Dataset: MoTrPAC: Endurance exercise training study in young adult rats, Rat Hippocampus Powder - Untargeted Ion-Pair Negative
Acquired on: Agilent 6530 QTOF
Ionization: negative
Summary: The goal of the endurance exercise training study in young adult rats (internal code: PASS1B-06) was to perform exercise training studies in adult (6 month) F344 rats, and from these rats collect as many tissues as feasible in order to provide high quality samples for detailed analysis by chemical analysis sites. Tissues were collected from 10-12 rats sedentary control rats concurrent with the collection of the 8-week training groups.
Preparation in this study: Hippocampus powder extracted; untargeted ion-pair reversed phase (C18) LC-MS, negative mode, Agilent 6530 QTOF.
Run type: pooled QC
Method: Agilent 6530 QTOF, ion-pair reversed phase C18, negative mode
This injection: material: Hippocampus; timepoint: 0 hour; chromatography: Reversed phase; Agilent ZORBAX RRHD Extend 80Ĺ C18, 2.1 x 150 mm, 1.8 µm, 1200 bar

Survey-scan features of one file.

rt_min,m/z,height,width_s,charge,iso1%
17.06,425.276,3.4e3,11,-,-
17.06,1029.875,3.2e3,13,1,81
17.06,652.503,2.2e3,8,1,58
17.06,465.175,2.0e3,11,-,-
17.06,756.501,2.0e3,9,1,36
17.06,734.505,1.7e3,12,1,72
17.06,507.279,1.7e3,6,1,53
17.06,617.226,1.6e3,10,-,-
17.06,611.278,1.4e3,9,-,-
17.06,696.255,1.3e3,6,-,-
17.06,736.515,1.3e3,19,-,-
17.06,731.534,1.2e3,12,-,-
17.06,836.527,1.2e3,9,-,-
17.06,759.477,1.2e3,8,1,65
17.06,781.575,1.1e3,7,-,-
17.08,1062.018,3.7e3,5,-,-
17.08,448.274,3.4e3,8,-,-
17.08,649.527,3.2e3,9,1,55
17.08,1011.858,3.2e3,11,1,95
17.08,426.279,2.1e3,8,-,-
17.08,886.572,1.9e3,35,-,-
17.08,837.560,1.7e3,27,-,-
17.08,817.576,1.7e3,33,-,-
17.08,832.536,1.2e3,10,-,-
17.08,561.486,1.1e3,10,-,-
17.08,873.774,1.0e3,9,1,78
17.09,510.255,2.7e3,13,-,-
17.09,763.571,1.3e3,28,-,-
17.11,959.462,2.2e3,6,2,62
17.11,890.525,1.3e3,13,-,-
17.11,917.586,1.3e3,9,-,-
17.11,861.565,1.1e3,18,-,-
17.11,925.854,9.8e2,14,-,-
17.13,947.970,2.2e3,10,2,108
17.13,937.980,1.5e3,11,2,90
17.13,572.315,1.4e3,11,-,-
17.14,468.284,9.7e2,7,-,-
17.16,564.346,3.1e3,6,-,-
17.16,391.285,2.2e3,8,1,33
17.16,977.911,2.2e3,7,1,52
17.16,394.258,2.1e3,8,-,-
17.16,593.552,1.3e3,6,-,-
17.16,957.473,1.3e3,14,-,-
17.16,858.555,1.1e3,8,-,-
17.17,887.573,1.5e3,24,-,-
17.17,901.591,1.1e3,14,-,-
17.19,937.480,1.5e3,19,-,-
17.19,781.566,1.1e3,20,-,-
17.21,1105.036,3.3e3,12,2,112
17.21,820.607,1.9e3,10,-,-
17.21,817.525,1.2e3,13,-,-
17.21,915.532,1.2e3,65,-,-
17.21,141.017,1.0e3,18,-,-
17.22,446.331,3.1e3,8,-,-
17.22,1179.999,1.9e3,8,2,93
17.22,763.540,1.8e3,7,-,-
17.22,958.624,1.7e3,24,-,-
17.22,1086.540,1.3e3,9,-,-
17.22,863.615,1.1e3,8,-,-
17.24,1137.513,4.3e3,10,2,97
17.24,1115.018,2.2e3,8,2,98
17.24,810.492,1.1e3,9,-,-
17.24,627.565,1.1e3,7,-,-
17.26,409.311,3.0e3,8,-,-
17.26,1107.036,1.1e3,7,-,-
17.27,473.350,1.6e3,9,-,-
17.27,1097.032,1.4e3,12,-,-
17.27,606.379,1.1e3,8,-,-
17.29,112.986,1.3e3,56,-,-
17.31,472.346,3.0e3,8,-,-
17.31,813.590,1.6e3,16,-,-
17.31,738.504,1.4e3,24,-,-
17.31,842.567,1.2e3,19,-,-
17.31,826.594,1.1e3,20,-,-
17.31,836.521,1.0e3,9,-,-
17.32,860.552,1.6e3,19,-,-
17.32,918.557,1.2e3,11,-,-
17.32,337.236,1.2e3,11,-,-
17.34,814.532,2.1e3,18,-,-
17.34,763.584,1.7e3,17,-,-
17.34,781.572,1.7e3,18,-,-
17.34,935.528,1.4e3,12,-,-
17.34,963.495,1.2e3,11,-,-
17.34,959.621,1.2e3,21,-,-
17.34,402.298,1.1e3,33,-,-
17.36,744.607,2.0e3,15,-,-
17.36,857.551,1.4e3,9,-,-
17.36,898.607,1.1e3,16,1,74
17.37,819.631,2.6e3,18,-,-
17.37,1076.528,2.5e3,21,2,69
17.37,960.593,1.4e3,23,-,-
17.37,954.569,1.1e3,28,-,-
17.39,1087.026,1.5e3,10,-,-
17.39,862.567,1.2e3,13,-,-
17.39,726.626,9.9e2,12,-,-
17.41,808.481,1.1e3,20,-,-
17.42,427.323,1.9e3,9,-,-
17.42,743.632,1.5e3,15,-,-
17.42,778.504,1.3e3,19,-,-
17.44,832.565,1.1e3,20,-,-
